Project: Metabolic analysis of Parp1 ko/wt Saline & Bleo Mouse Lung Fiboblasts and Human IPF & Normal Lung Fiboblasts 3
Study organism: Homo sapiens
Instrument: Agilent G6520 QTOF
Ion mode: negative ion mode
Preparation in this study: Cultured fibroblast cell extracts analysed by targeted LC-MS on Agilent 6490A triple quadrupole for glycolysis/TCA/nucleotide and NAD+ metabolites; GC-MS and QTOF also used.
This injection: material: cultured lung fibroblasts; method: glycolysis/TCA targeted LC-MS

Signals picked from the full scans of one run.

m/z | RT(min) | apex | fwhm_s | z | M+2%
281.245 | 13.62 | 7.3e2 | 13 | - | -
238.886 | 13.62 | 4.8e2 | 13 | - | -
150.886 | 13.64 | 8.5e2 | 62 | - | -
292.891 | 13.64 | 6.9e2 | 15 | - | -
143.019 | 13.64 | 6.0e2 | 12 | - | -
174.988 | 13.67 | 6.9e2 | 13 | - | -
138.019 | 13.69 | 4.8e2 | 23 | - | -
310.900 | 13.69 | 4.8e2 | 9 | - | -
129.090 | 13.71 | 7.0e2 | 50 | - | -
254.960 | 13.71 | 6.8e2 | 19 | - | -
136.935 | 13.71 | 6.2e2 | 73 | - | -
125.043 | 13.72 | 8.9e2 | 26 | - | -
245.041 | 13.72 | 5.4e2 | 26 | - | -
284.266 | 13.74 | 1.1e3 | 99 | - | -
171.137 | 13.76 | 1.1e3 | 80 | - | -
305.022 | 13.76 | 7.8e2 | 7 | - | -
1007.995 | 13.76 | 6.3e2 | 15 | - | -
223.025 | 13.77 | 9.2e2 | 14 | - | -
152.882 | 13.79 | 7.6e2 | 41 | - | -
194.904 | 13.79 | 6.0e2 | 9 | - | -
230.916 | 13.82 | 5.4e2 | 44 | - | -
982.552 | 13.84 | 5.5e2 | 8 | - | -
487.283 | 13.84 | 4.9e2 | 19 | - | -
118.970 | 13.86 | 6.9e2 | 17 | - | -
192.955 | 13.86 | 5.7e2 | 28 | - | -
285.103 | 13.87 | 7.7e2 | 14 | - | -
281.247 | 13.89 | 1.0e3 | 68 | - | -
856.986 | 13.89 | 5.9e2 | 6 | - | -
174.989 | 13.89 | 5.8e2 | 19 | - | -
254.962 | 13.89 | 5.8e2 | 32 | - | -
232.998 | 13.89 | 5.5e2 | 7 | - | -
150.888 | 13.89 | 4.9e2 | 8 | - | -
364.888 | 13.90 | 7.4e2 | 33 | - | -
227.203 | 13.90 | 7.1e2 | 7 | - | -
194.908 | 13.92 | 6.6e2 | 9 | - | -
201.027 | 13.92 | 5.8e2 | 12 | - | -
268.902 | 13.92 | 5.1e2 | 19 | - | -
234.924 | 13.94 | 7.8e2 | 9 | - | -
310.896 | 13.94 | 5.8e2 | 14 | - | -
693.978 | 13.94 | 5.5e2 | 8 | - | -
227.201 | 13.97 | 8.4e2 | 9 | - | -
199.168 | 13.97 | 6.2e2 | 42 | - | -
197.807 | 13.97 | 6.1e2 | 35 | - | -
193.053 | 13.99 | 8.4e2 | 74 | - | -
292.888 | 13.99 | 8.4e2 | 10 | - | -
223.020 | 14.00 | 7.4e2 | 29 | - | -
198.963 | 14.00 | 6.1e2 | 12 | - | -
209.063 | 14.00 | 5.4e2 | 17 | - | -
174.984 | 14.02 | 7.7e2 | 9 | - | -
208.070 | 14.02 | 6.1e2 | 18 | - | -
882.021 | 14.02 | 5.6e2 | 65 | - | -
209.935 | 14.02 | 5.5e2 | 17 | - | -
235.178 | 14.04 | 6.7e2 | 23 | - | -
138.018 | 14.05 | 5.8e2 | 33 | - | -
192.956 | 14.07 | 5.3e2 | 11 | - | -
693.968 | 14.07 | 4.8e2 | 10 | - | -
121.031 | 14.09 | 6.6e2 | 8 | - | -
984.004 | 14.10 | 1.2e3 | 16 | - | -
115.075 | 14.10 | 1.0e3 | 104 | - | -
989.024 | 14.10 | 4.8e2 | 19 | - | -
285.099 | 14.12 | 9.5e2 | 19 | - | -
248.041 | 14.12 | 6.1e2 | 5 | - | -
1008.004 | 14.12 | 5.7e2 | 18 | - | -
98.951 | 14.12 | 4.9e2 | 7 | - | -
195.812 | 14.17 | 6.7e2 | 14 | - | -
187.095 | 14.19 | 5.2e2 | 17 | - | -
134.971 | 14.22 | 5.2e2 | 42 | - | -
227.199 | 14.27 | 9.2e2 | 22 | - | -
194.904 | 14.27 | 7.1e2 | 18 | - | -
274.053 | 14.27 | 6.3e2 | 35 | - | -
136.891 | 14.27 | 6.2e2 | 56 | - | -
245.043 | 14.27 | 5.7e2 | 10 | - | -
253.216 | 14.27 | 4.9e2 | 10 | - | -
261.058 | 14.29 | 1.1e3 | 75 | - | -
233.922 | 14.29 | 9.3e2 | 45 | - | -
197.806 | 14.29 | 6.4e2 | 13 | - | -
173.957 | 14.29 | 5.7e2 | 63 | - | -
130.087 | 14.30 | 6.4e2 | 18 | - | -
709.944 | 14.30 | 5.0e2 | 11 | - | -
693.968 | 14.32 | 6.2e2 | 17 | - | -
299.006 | 14.34 | 7.8e2 | 29 | - | -
118.969 | 14.34 | 6.2e2 | 21 | - | -
310.901 | 14.35 | 6.9e2 | 25 | - | -
285.103 | 14.35 | 6.2e2 | 9 | - | -
171.138 | 14.37 | 9.1e2 | 20 | - | -
194.908 | 14.37 | 7.1e2 | 11 | - | -
142.018 | 14.37 | 6.0e2 | 6 | - | -
234.921 | 14.39 | 1.1e3 | 31 | - | -
176.044 | 14.39 | 8.1e2 | 14 | - | -
121.032 | 14.39 | 7.4e2 | 32 | - | -
364.885 | 14.42 | 8.4e2 | 13 | - | -
292.891 | 14.45 | 8.4e2 | 30 | - | -
235.178 | 14.47 | 5.4e2 | 28 | - | -
214.912 | 14.47 | 5.2e2 | 12 | - | -
195.812 | 14.47 | 5.1e2 | 10 | - | -
171.100 | 14.49 | 8.9e2 | 14 | - | -
197.808 | 14.50 | 5.5e2 | 12 | - | -
142.019 | 14.53 | 8.2e2 | 13 | - | -
136.935 | 14.53 | 6.4e2 | 23 | - | -
171.136 | 14.55 | 1.1e3 | 41 | - | -
287.911 | 14.55 | 7.0e2 | 46 | - | -
223.023 | 14.55 | 5.8e2 | 7 | - | -
192.956 | 14.55 | 5.6e2 | 20 | - | -
173.957 | 14.55 | 5.5e2 | 17 | - | -
1007.999 | 14.55 | 5.2e2 | 20 | - | -
581.956 | 14.57 | 7.2e2 | 336 | - | -
339.029 | 14.57 | 6.8e2 | 15 | - | -
274.051 | 14.58 | 8.3e2 | 9 | - | -
982.401 | 14.60 | 5.2e2 | 10 | - | -
227.200 | 14.62 | 7.8e2 | 12 | - | -
305.023 | 14.62 | 5.8e2 | 19 | - | -
709.940 | 14.63 | 5.2e2 | 37 | - | -
174.953 | 14.65 | 6.7e2 | 18 | - | -
174.988 | 14.65 | 6.0e2 | 21 | - | -
136.891 | 14.67 | 7.3e2 | 18 | - | -
241.215 | 14.67 | 6.9e2 | 60 | - | -
345.091 | 14.67 | 5.3e2 | 11 | - | -
856.978 | 14.68 | 7.9e2 | 19 | - | -
134.894 | 14.70 | 1.3e3 | 77 | - | -
487.288 | 14.70 | 7.3e2 | 31 | - | -
781.021 | 14.72 | 7.7e2 | 26 | - | -
620.997 | 14.72 | 6.6e2 | 16 | - | -
693.968 | 14.72 | 5.9e2 | 29 | - | -
621.989 | 14.73 | 1.0e3 | 23 | - | -
782.013 | 14.73 | 8.2e2 | 12 | - | -
193.055 | 14.73 | 5.3e2 | 11 | - | -
579.025 | 14.75 | 7.9e2 | 9 | - | -
129.090 | 14.75 | 7.0e2 | 13 | - | -
600.007 | 14.75 | 6.9e2 | 20 | - | -
677.953 | 14.75 | 5.4e2 | 14 | - | -
187.095 | 14.75 | 5.2e2 | 5 | - | -
116.072 | 14.77 | 6.0e2 | 25 | - | -
199.168 | 14.78 | 6.1e2 | 7 | - | -
932.631 | 14.80 | 8.7e2 | 10 | 2 | -
1004.643 | 14.80 | 5.9e2 | 7 | - | -
541.257 | 14.80 | 5.3e2 | 14 | - | -
704.080 | 14.80 | 4.8e2 | 25 | - | -
665.107 | 14.83 | 8.4e2 | 17 | - | -
121.033 | 14.83 | 8.3e2 | 6 | - | -
408.012 | 14.83 | 8.1e2 | 10 | - | -
736.030 | 14.83 | 8.0e2 | 18 | - | -
1063.023 | 14.83 | 7.6e2 | 27 | - | -
1008.000 | 14.83 | 6.2e2 | 23 | - | -
210.999 | 14.83 | 5.8e2 | 5 | - | -
328.044 | 14.85 | 8.2e2 | 17 | - | -
882.023 | 14.85 | 6.7e2 | 29 | - | -
227.198 | 14.85 | 6.3e2 | 9 | - | -
909.056 | 14.85 | 5.4e2 | 45 | - | -
546.063 | 14.85 | 5.0e2 | 10 | - | -
194.906 | 14.87 | 6.4e2 | 5 | - | -
1080.008 | 14.88 | 9.6e2 | 89 | - | -
285.099 | 14.88 | 8.8e2 | 43 | - | -
779.017 | 14.88 | 6.6e2 | 17 | - | -
176.042 | 14.88 | 6.1e2 | 9 | - | -
685.087 | 14.90 | 1.0e3 | 7 | - | -
663.346 | 14.90 | 5.5e2 | 23 | - | -
677.946 | 14.90 | 4.9e2 | 11 | - | -
192.958 | 14.92 | 5.0e2 | 7 | - | -
227.201 | 14.93 | 8.2e2 | 29 | - | -
982.387 | 14.93 | 6.4e2 | 9 | - | -
121.030 | 14.95 | 7.9e2 | 10 | - | -
709.935 | 14.97 | 5.9e2 | 22 | - | -
782.012 | 14.98 | 5.8e2 | 22 | - | -
248.040 | 15.02 | 6.1e2 | 4 | - | -
896.023 | 15.03 | 9.2e2 | 9 | - | -
115.041 | 15.03 | 4.9e2 | 9 | - | -
143.106 | 15.05 | 9.9e2 | 93 | - | -
209.936 | 15.07 | 4.8e2 | 12 | - | -
121.032 | 15.08 | 7.6e2 | 8 | - | -
197.806 | 15.10 | 7.1e2 | 25 | - | -
130.087 | 15.10 | 6.3e2 | 42 | - | -
171.139 | 15.11 | 9.9e2 | 15 | - | -
174.955 | 15.13 | 5.5e2 | 17 | - | -
757.983 | 15.13 | 5.0e2 | 11 | - | -
299.000 | 15.15 | 5.9e2 | 8 | - | -
195.808 | 15.15 | 5.2e2 | 13 | - | -
284.267 | 15.16 | 9.7e2 | 16 | - | -
121.028 | 15.18 | 7.4e2 | 5 | - | -
305.018 | 15.18 | 5.7e2 | 6 | - | -
345.087 | 15.18 | 5.1e2 | 19 | - | -
489.278 | 15.18 | 5.1e2 | 11 | - | -
487.287 | 15.20 | 9.0e2 | 13 | - | -
470.255 | 15.20 | 6.7e2 | 21 | - | -
199.170 | 15.20 | 6.3e2 | 16 | - | -
274.051 | 15.21 | 9.5e2 | 34 | - | -
271.157 | 15.21 | 5.8e2 | 9 | - | -
958.327 | 15.21 | 4.9e2 | 10 | - | -
174.953 | 15.23 | 8.6e2 | 15 | - | -
1176.234 | 15.23 | 7.0e2 | 53 | 1 | -
193.055 | 15.23 | 5.7e2 | 19 | - | -
1007.990 | 15.23 | 5.7e2 | 18 | - | -
223.021 | 15.23 | 5.4e2 | 10 | - | -
1005.968 | 15.25 | 9.5e2 | 58 | - | -
173.959 | 15.26 | 5.1e2 | 5 | - | -
116.970 | 15.28 | 9.4e2 | 16 | - | -
984.006 | 15.30 | 1.3e3 | 42 | - | -
284.268 | 15.30 | 1.0e3 | 24 | - | -
339.035 | 15.30 | 7.1e2 | 11 | - | -
312.909 | 15.30 | 5.8e2 | 11 | - | -
325.017 | 15.31 | 1.2e3 | 28 | - | -
709.941 | 15.33 | 6.6e2 | 6 | - | -
721.059 | 15.35 | 6.1e2 | 17 | - | -
160.839 | 15.35 | 4.9e2 | 9 | - | -
116.968 | 15.36 | 9.9e2 | 28 | - | -
287.907 | 15.36 | 7.5e2 | 20 | - | -
174.989 | 15.36 | 7.4e2 | 10 | - | -
978.976 | 15.36 | 6.8e2 | 38 | - | -
299.005 | 15.36 | 6.1e2 | 18 | - | -
578.029 | 15.36 | 5.8e2 | 10 | - | -
327.018 | 15.36 | 5.2e2 | 12 | - | -
253.218 | 15.38 | 5.2e2 | 11 | - | -
121.030 | 15.41 | 7.9e2 | 49 | - | -
470.260 | 15.41 | 6.5e2 | 5 | - | -
289.910 | 15.41 | 4.9e2 | 6 | - | -
248.044 | 15.45 | 8.1e2 | 26 | - | -
171.135 | 15.45 | 7.8e2 | 15 | - | -
996.290 | 15.46 | 7.2e2 | 10 | - | -
284.264 | 15.48 | 1.0e3 | 14 | - | -
130.086 | 15.48 | 7.6e2 | 19 | - | -
193.052 | 15.48 | 6.7e2 | 20 | - | -
174.956 | 15.50 | 8.1e2 | 17 | - | -
470.252 | 15.50 | 5.6e2 | 15 | - | -
255.821 | 15.50 | 5.0e2 | 16 | - | -
292.889 | 15.53 | 8.5e2 | 20 | - | -
310.902 | 15.53 | 7.3e2 | 16 | - | -
909.054 | 15.55 | 5.3e2 | 34 | - | -
136.890 | 15.55 | 5.0e2 | 49 | - | -
150.933 | 15.55 | 4.9e2 | 16 | - | -
281.247 | 15.56 | 8.0e2 | 71 | - | -
336.898 | 15.56 | 7.6e2 | 10 | - | -
197.805 | 15.56 | 7.6e2 | 8 | - | -
1176.233 | 15.56 | 7.1e2 | 22 | 1 | -
195.812 | 15.56 | 4.9e2 | 28 | - | -
984.003 | 15.60 | 1.3e3 | 16 | - | -
310.899 | 15.61 | 8.1e2 | 7 | - | -
250.979 | 15.61 | 5.5e2 | 36 | - | -
195.033 | 15.63 | 5.6e2 | 23 | - | -
314.907 | 15.65 | 6.4e2 | 9 | - | -
274.052 | 15.66 | 8.9e2 | 16 | - | -
989.004 | 15.66 | 5.0e2 | 7 | - | -
258.921 | 15.68 | 1.0e3 | 41 | - | -
1005.979 | 15.68 | 9.0e2 | 11 | - | -
160.841 | 15.68 | 5.0e2 | 24 | - | -
325.017 | 15.71 | 1.0e3 | 60 | - | -
227.200 | 15.71 | 7.8e2 | 60 | - | -
176.980 | 15.71 | 6.6e2 | 9 | - | -
193.051 | 15.74 | 9.4e2 | 11 | - | -
132.994 | 15.74 | 5.4e2 | 8 | - | -
274.049 | 15.76 | 6.6e2 | 13 | - | -
287.909 | 15.78 | 9.2e2 | 26 | - | -
330.922 | 15.78 | 6.0e2 | 17 | - | -
268.900 | 15.78 | 5.7e2 | 45 | - | -
171.136 | 15.79 | 9.3e2 | 21 | - | -
339.031 | 15.79 | 7.0e2 | 52 | - | -
248.041 | 15.79 | 4.8e2 | 8 | - | -
258.919 | 15.81 | 1.0e3 | 8 | - | -
174.952 | 15.81 | 7.9e2 | 6 | - | -
257.925 | 15.81 | 5.1e2 | 11 | - | -
433.290 | 15.84 | 5.3e2 | 23 | - | -
1063.017 | 15.86 | 7.5e2 | 13 | - | -
336.897 | 15.88 | 9.0e2 | 19 | - | -
339.034 | 15.88 | 6.6e2 | 10 | - | -
487.285 | 15.89 | 1.0e3 | 52 | - | -
201.027 | 15.89 | 6.4e2 | 24 | - | -
159.842 | 15.89 | 5.5e2 | 34 | - | -
136.934 | 15.91 | 7.0e2 | 21 | - | -
162.838 | 15.91 | 5.6e2 | 48 | - | -
709.941 | 15.93 | 6.3e2 | 50 | - | -
728.991 | 15.93 | 5.6e2 | 28 | - | -
130.086 | 15.94 | 7.5e2 | 8 | - | -
327.011 | 15.94 | 6.5e2 | 13 | - | -
212.929 | 15.94 | 5.3e2 | 6 | - | -
882.019 | 15.96 | 7.2e2 | 55 | - | -
241.214 | 15.96 | 7.1e2 | 16 | - | -
289.908 | 15.96 | 5.0e2 | 10 | - | -
311.909 | 15.98 | 5.4e2 | 12 | - | -
989.012 | 15.99 | 5.5e2 | 11 | - | -
314.901 | 15.99 | 5.4e2 | 16 | - | -
470.252 | 16.01 | 7.0e2 | 33 | - | -
235.178 | 16.01 | 5.7e2 | 10 | - | -
197.807 | 16.03 | 8.5e2 | 45 | - | -
161.840 | 16.03 | 6.4e2 | 42 | - | -
310.900 | 16.04 | 1.3e3 | 72 | - | -
209.933 | 16.04 | 9.6e2 | 23 | - | -
984.001 | 16.08 | 1.3e3 | 21 | - | -
299.005 | 16.09 | 6.2e2 | 28 | - | -
289.912 | 16.09 | 5.0e2 | 13 | - | -
284.267 | 16.11 | 1.0e3 | 42 | - | -
261.060 | 16.16 | 8.5e2 | 10 | - | -
159.844 | 16.16 | 5.5e2 | 36 | - | -
996.292 | 16.19 | 7.2e2 | 5 | - | -
214.914 | 16.21 | 5.9e2 | 20 | - | -
330.918 | 16.23 | 9.2e2 | 73 | - | -
121.032 | 16.23 | 7.4e2 | 30 | - | -
978.974 | 16.23 | 7.1e2 | 96 | - | -
129.091 | 16.23 | 6.4e2 | 24 | - | -
489.284 | 16.23 | 5.5e2 | 33 | - | -
984.012 | 16.24 | 1.2e3 | 6 | - | -
171.101 | 16.24 | 8.6e2 | 39 | - | -
366.887 | 16.24 | 6.6e2 | 15 | - | -
193.053 | 16.24 | 5.0e2 | 24 | - | -
1080.001 | 16.26 | 5.3e2 | 9 | - | -
199.167 | 16.26 | 5.1e2 | 14 | - | -
989.018 | 16.26 | 4.9e2 | 13 | - | -
314.907 | 16.29 | 6.6e2 | 27 | - | -
235.179 | 16.29 | 5.0e2 | 5 | - | -
1007.990 | 16.31 | 7.2e2 | 56 | - | -
259.918 | 16.31 | 5.5e2 | 8 | - | -
268.901 | 16.31 | 5.4e2 | 40 | - | -
195.809 | 16.36 | 5.8e2 | 51 | - | -
261.055 | 16.37 | 1.1e3 | 35 | - | -
176.043 | 16.37 | 7.3e2 | 60 | - | -
211.930 | 16.37 | 6.4e2 | 91 | - | -
909.056 | 16.37 | 5.7e2 | 45 | - | -
290.908 | 16.37 | 5.3e2 | 13 | - | -
274.879 | 16.37 | 4.8e2 | 5 | - | -
984.000 | 16.39 | 1.2e3 | 7 | - | -
241.216 | 16.39 | 7.2e2 | 26 | - | -
227.198 | 16.39 | 6.7e2 | 11 | - | -
285.102 | 16.39 | 6.5e2 | 14 | - | -
132.994 | 16.39 | 5.9e2 | 15 | - | -
152.935 | 16.39 | 5.2e2 | 17 | - | -
856.980 | 16.41 | 8.6e2 | 69 | - | -
130.085 | 16.41 | 6.5e2 | 14 | - | -
364.888 | 16.42 | 1.2e3 | 23 | - | -
299.004 | 16.42 | 6.6e2 | 15 | - | -
292.890 | 16.44 | 1.1e3 | 16 | - | -
248.042 | 16.44 | 5.4e2 | 16 | - | -
192.957 | 16.44 | 4.8e2 | 14 | - | -
285.098 | 16.46 | 6.5e2 | 9 | - | -
380.984 | 16.46 | 6.5e2 | 6 | - | -
289.906 | 16.47 | 5.3e2 | 20 | - | -
287.911 | 16.49 | 1.1e3 | 68 | - | -
306.075 | 16.51 | 1.3e3 | 22 | - | -
174.954 | 16.51 | 1.2e3 | 51 | - | -
171.102 | 16.51 | 9.5e2 | 35 | - | -
136.935 | 16.51 | 9.1e2 | 70 | - | -
635.358 | 16.51 | 5.5e2 | 24 | - | -
214.913 | 16.51 | 5.3e2 | 14 | - | -
325.016 | 16.54 | 8.2e2 | 21 | - | -
193.052 | 16.54 | 6.2e2 | 14 | - | -
709.939 | 16.56 | 5.2e2 | 66 | - | -
171.136 | 16.57 | 9.8e2 | 36 | - | -
284.267 | 16.57 | 9.6e2 | 30 | - | -
152.938 | 16.57 | 7.1e2 | 7 | - | -
193.096 | 16.57 | 6.8e2 | 11 | - | -
197.807 | 16.57 | 6.4e2 | 31 | - | -
292.892 | 16.62 | 1.1e3 | 23 | - | -
290.903 | 16.62 | 4.9e2 | 6 | - | -
193.054 | 16.64 | 5.8e2 | 7 | - | -
253.214 | 16.64 | 5.2e2 | 14 | - | -
209.933 | 16.66 | 1.2e3 | 37 | - | -
193.100 | 16.66 | 6.4e2 | 8 | - | -
257.922 | 16.66 | 5.6e2 | 8 | - | -
150.936 | 16.67 | 5.1e2 | 25 | - | -
241.216 | 16.69 | 8.4e2 | 24 | - | -
143.108 | 16.71 | 8.8e2 | 24 | - | -
330.914 | 16.71 | 7.8e2 | 24 | - | -
209.930 | 16.72 | 9.5e2 | 6 | - | -
1005.970 | 16.74 | 9.5e2 | 307 | - | -
196.902 | 16.74 | 5.7e2 | 17 | - | -
982.296 | 16.76 | 1.1e3 | 13 | - | -
1007.996 | 16.76 | 6.4e2 | 103 | - | -
161.841 | 16.76 | 5.6e2 | 31 | - | -
268.899 | 16.76 | 5.5e2 | 15 | - | -
1080.014 | 16.77 | 6.0e2 | 14 | - | -
235.180 | 16.79 | 7.4e2 | 60 | - | -
259.919 | 16.79 | 6.9e2 | 19 | - | -
195.906 | 16.79 | 6.3e2 | 15 | - | -
255.821 | 16.79 | 5.8e2 | 35 | - | -
311.909 | 16.79 | 5.8e2 | 12 | - | -
257.925 | 16.82 | 4.9e2 | 17 | - | -
227.202 | 16.84 | 9.4e2 | 14 | - | -
193.055 | 16.84 | 5.6e2 | 9 | - | -
909.048 | 16.84 | 5.1e2 | 9 | - | -
364.889 | 16.86 | 1.1e3 | 17 | - | -
173.956 | 16.86 | 1.0e3 | 35 | - | -
143.105 | 16.86 | 9.3e2 | 7 | - | -
728.993 | 16.86 | 5.7e2 | 55 | - | -
693.971 | 16.86 | 5.7e2 | 82 | - | -
214.913 | 16.86 | 5.5e2 | 15 | - | -
272.882 | 16.87 | 1.0e3 | 26 | - | -
115.077 | 16.87 | 7.8e2 | 15 | - | -
433.295 | 16.87 | 5.1e2 | 40 | - | -
261.059 | 16.89 | 9.2e2 | 8 | - | -
176.983 | 16.89 | 7.9e2 | 34 | - | -
366.887 | 16.89 | 6.2e2 | 6 | - | -
155.946 | 16.89 | 5.4e2 | 19 | - | -
129.091 | 16.90 | 9.7e2 | 40 | - | -
329.030 | 16.90 | 5.9e2 | 15 | - | -
261.062 | 16.92 | 1.2e3 | 6 | - | -
285.099 | 16.92 | 8.5e2 | 31 | - | -
399.096 | 16.92 | 6.7e2 | 12 | - | -
168.989 | 16.92 | 6.4e2 | 18 | - | -
196.907 | 16.92 | 5.5e2 | 7 | - | -
288.970 | 16.94 | 5.2e2 | 7 | - | -
958.348 | 16.94 | 5.0e2 | 12 | - | -
187.096 | 16.97 | 6.7e2 | 22 | - | -
176.045 | 16.99 | 7.8e2 | 43 | - | -
111.008 | 17.00 | 8.7e2 | 8 | - | -
